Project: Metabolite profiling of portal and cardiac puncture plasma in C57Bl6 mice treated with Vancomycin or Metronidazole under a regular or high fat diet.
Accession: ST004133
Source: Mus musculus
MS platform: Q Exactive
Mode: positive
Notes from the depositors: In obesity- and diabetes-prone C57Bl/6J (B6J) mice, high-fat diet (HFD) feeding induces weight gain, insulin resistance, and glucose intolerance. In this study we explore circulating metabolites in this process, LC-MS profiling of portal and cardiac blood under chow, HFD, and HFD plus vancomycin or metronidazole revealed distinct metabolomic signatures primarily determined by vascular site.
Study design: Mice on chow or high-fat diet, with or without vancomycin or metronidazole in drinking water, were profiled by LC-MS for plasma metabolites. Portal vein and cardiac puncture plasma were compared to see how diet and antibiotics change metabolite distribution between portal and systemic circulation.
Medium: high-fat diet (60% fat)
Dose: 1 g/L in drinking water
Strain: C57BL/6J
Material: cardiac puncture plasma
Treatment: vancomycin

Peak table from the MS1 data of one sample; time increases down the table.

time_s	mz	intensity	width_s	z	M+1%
114	441.245	4.5e5	3	-	-
114	333.188	3.3e5	3	-	-
114	487.287	2.9e5	3	-	-
114	228.230	2.9e5	5	-	-
114	388.249	2.6e5	2	-	-
114	229.106	2.1e5	3	-	-
114	85.028	1.8e5	3	-	-
114	336.308	1.8e6	2	1	18
114	225.111	1.4e6	4	-	-
114	431.203	8.2e5	5	1	34
114	376.209	4.7e5	2	-	-
114	393.163	4.6e5	2	-	-
114	387.199	4.5e5	2	-	-
114	459.256	4.3e5	5	-	-
114	445.240	3.7e5	3	-	-
114	211.095	3.6e5	5	-	-
114	347.204	3.4e5	4	-	-
114	413.214	3.2e5	3	-	-
114	399.198	2.1e5	2	-	-
114	599.245	2.0e5	2	-	-
114	403.147	2.0e5	1	-	-
114	385.182	1.9e5	2	-	-
115	232.153	2.3e6	2	1	11
115	318.225	2.3e6	2	1	21
115	209.077	1.6e6	2	-	-
115	127.111	8.1e5	2	-	-
115	251.162	4.5e5	5	-	-
115	431.224	3.9e5	3	-	-
115	401.250	3.7e5	3	-	-
115	473.271	3.0e5	3	-	-
115	172.132	3.0e5	6	-	-
115	387.235	2.9e5	2	-	-
115	118.085	2.1e5	3	-	-
115	197.080	1.9e5	6	-	-
115	331.172	1.8e5	3	-	-
115	414.171	1.0e6	2	1	23
115	631.271	1.0e6	2	1	40
115	237.147	8.8e5	3	1	18
115	118.064	7.5e5	10	-	-
115	149.095	6.2e5	4	-	-
115	79.054	4.8e5	3	-	-
115	258.168	4.6e5	2	-	-
115	210.111	4.3e5	2	-	-
115	448.230	3.7e5	4	-	-
115	191.106	3.6e5	4	-	-
115	647.153	3.5e5	5	-	-
115	274.164	3.3e5	7	-	-
115	297.203	3.2e5	2	-	-
115	371.121	2.5e5	3	-	-
115	221.054	2.4e5	4	-	-
115	627.239	2.3e5	6	-	-
115	160.161	1.9e5	6	-	-
115	111.020	1.8e5	8	-	-
115	95.085	1.8e6	2	-	-
115	105.069	9.6e5	2	-	-
115	81.069	9.5e5	2	-	-
115	125.059	8.9e5	2	-	-
115	432.182	8.5e5	2	-	-
115	166.085	8.2e5	2	-	-
115	233.173	7.3e5	2	-	-
115	185.116	5.5e5	5	-	-
115	97.064	4.3e5	3	-	-
115	373.219	2.9e5	2	-	-
115	313.116	2.1e5	3	-	-
115	403.193	2.0e5	2	-	-
115	173.080	2.9e6	2	1	10
115	155.069	2.2e6	5	1	9
115	137.059	1.5e6	3	-	-
115	195.101	1.2e6	5	-	-
115	283.188	1.2e6	2	1	19
115	394.350	1.1e6	2	1	19
115	177.090	9.2e5	4	-	-
115	257.136	9.2e5	4	-	-
115	346.165	8.4e5	2	-	-
115	408.365	7.8e5	2	-	-
115	731.521	7.5e5	1	-	-
115	247.188	6.6e5	2	-	-
115	336.323	6.6e5	2	-	-
115	422.381	4.8e5	2	-	-
115	613.260	4.6e5	3	-	-
115	673.280	4.4e5	3	1	54
115	152.070	4.0e5	6	-	-
115	347.157	3.9e5	3	-	-
115	540.230	3.7e5	2	-	-
115	251.126	3.3e5	5	-	-
115	293.194	3.0e5	2	-	-
115	345.188	2.9e5	2	-	-
115	510.202	2.8e5	2	-	-
115	101.059	2.5e5	4	-	-
115	101.023	2.0e5	3	-	-
115	389.167	2.0e5	2	-	-
116	277.162	2.9e6	2	1	10
116	615.427	2.5e6	2	1	41
116	153.090	1.6e6	8	-	-
116	234.132	1.4e6	2	-	-
116	248.147	1.3e6	3	-	-
116	269.173	1.2e6	5	1	16
116	389.151	1.1e6	2	-	-
116	294.189	1.1e6	2	-	-
116	313.160	9.2e5	3	1	10
116	139.075	9.1e5	4	-	-
116	700.565	8.6e5	2	1	55
116	209.116	8.6e5	6	-	-
116	380.334	8.5e5	2	1	29
116	253.141	8.0e5	9	-	-
116	172.169	4.9e5	3	-	-
116	508.205	4.6e5	3	-	-
116	303.178	4.4e5	5	-	-
116	377.168	4.4e5	2	-	-
116	306.189	4.0e5	2	-	-
116	328.318	3.8e5	2	-	-
116	215.163	3.5e5	2	-	-
116	181.121	3.4e5	2	-	-
116	756.626	3.3e5	2	-	-
116	391.147	2.9e5	3	-	-
116	183.137	2.8e5	2	-	-
116	95.049	2.8e5	2	-	-
116	235.152	2.8e5	2	-	-
116	285.130	2.7e5	2	-	-
116	716.560	2.7e5	2	-	-
116	344.130	2.0e5	2	-	-
116	301.116	2.7e6	2	1	22
116	755.553	2.4e6	2	1	46
116	244.189	2.1e6	3	1	16
116	333.142	2.0e6	3	1	20
116	76.272	1.8e6	2	-	-
116	253.118	1.7e6	2	-	-
116	289.162	1.7e6	2	1	18
116	263.147	1.5e6	3	-	-
116	668.453	1.1e6	2	1	48
116	76.271	1.0e6	2	-	-
116	211.168	1.0e6	2	-	-
116	738.527	9.8e5	2	1	53
116	361.136	9.8e5	3	1	21
116	183.101	9.5e5	9	-	-
116	784.658	8.9e5	2	1	54
116	280.173	8.3e5	2	-	-
116	353.229	8.0e5	2	-	-
116	167.069	7.4e5	5	-	-
116	256.225	7.3e5	2	-	-
116	438.376	7.2e5	2	-	-
116	462.264	6.8e5	3	1	48
116	424.360	5.6e5	2	-	-
116	76.384	5.5e5	2	-	-
116	482.402	5.3e5	2	-	-
116	783.585	5.2e5	2	1	49
116	436.230	4.8e5	2	-	-
116	782.643	4.7e5	2	-	-
116	559.170	4.6e5	3	-	-
116	198.075	4.5e5	2	-	-
116	300.287	4.4e5	2	-	-
116	205.106	4.4e5	2	-	-
116	261.131	3.7e5	4	-	-
116	386.140	3.6e5	2	-	-
116	345.142	3.4e5	3	-	-
116	734.570	3.4e5	2	-	-
116	466.407	3.4e5	1	-	-
116	317.209	3.2e5	2	-	-
116	249.132	3.1e5	2	-	-
116	766.556	2.9e5	2	-	-
116	212.163	2.9e5	2	-	-
116	226.106	2.9e5	5	-	-
116	76.383	2.8e5	2	-	-
116	132.101	2.6e5	4	-	-
116	496.417	2.6e5	2	-	-
116	167.046	2.5e5	2	-	-
116	331.126	2.5e5	2	-	-
116	718.575	2.5e5	2	-	-
116	133.100	2.3e5	2	-	-
116	358.109	2.3e5	2	-	-
116	219.157	2.2e5	2	-	-
116	363.152	2.0e5	3	-	-
116	360.161	1.8e5	2	-	-
116	243.121	1.5e6	6	1	16
116	342.064	1.0e6	2	-	-
116	193.158	7.1e5	2	-	-
116	645.286	6.4e5	2	-	-
116	335.219	6.0e5	3	-	-
116	452.391	5.8e5	2	1	32
116	708.445	5.7e5	2	1	41
116	175.147	3.6e5	2	-	-
116	212.090	3.4e5	4	-	-
116	344.093	3.1e5	2	-	-
116	468.386	3.0e5	2	-	-
116	359.121	2.9e5	2	-	-
116	216.158	2.9e5	3	-	-
116	416.200	2.9e5	3	-	-
116	511.346	2.9e5	2	-	-
116	363.308	2.9e5	2	-	-
116	115.075	2.7e5	3	-	-
116	256.189	2.7e5	2	-	-
116	197.152	2.6e5	3	-	-
116	200.163	2.6e5	2	-	-
116	526.428	2.4e5	1	-	-
116	472.224	2.1e5	2	-	-
116	102.709	2.0e5	1	-	-
116	543.372	1.9e5	2	-	-
116	181.025	1.7e6	3	-	-
116	163.132	1.7e6	6	-	-
116	394.219	1.4e6	3	1	25
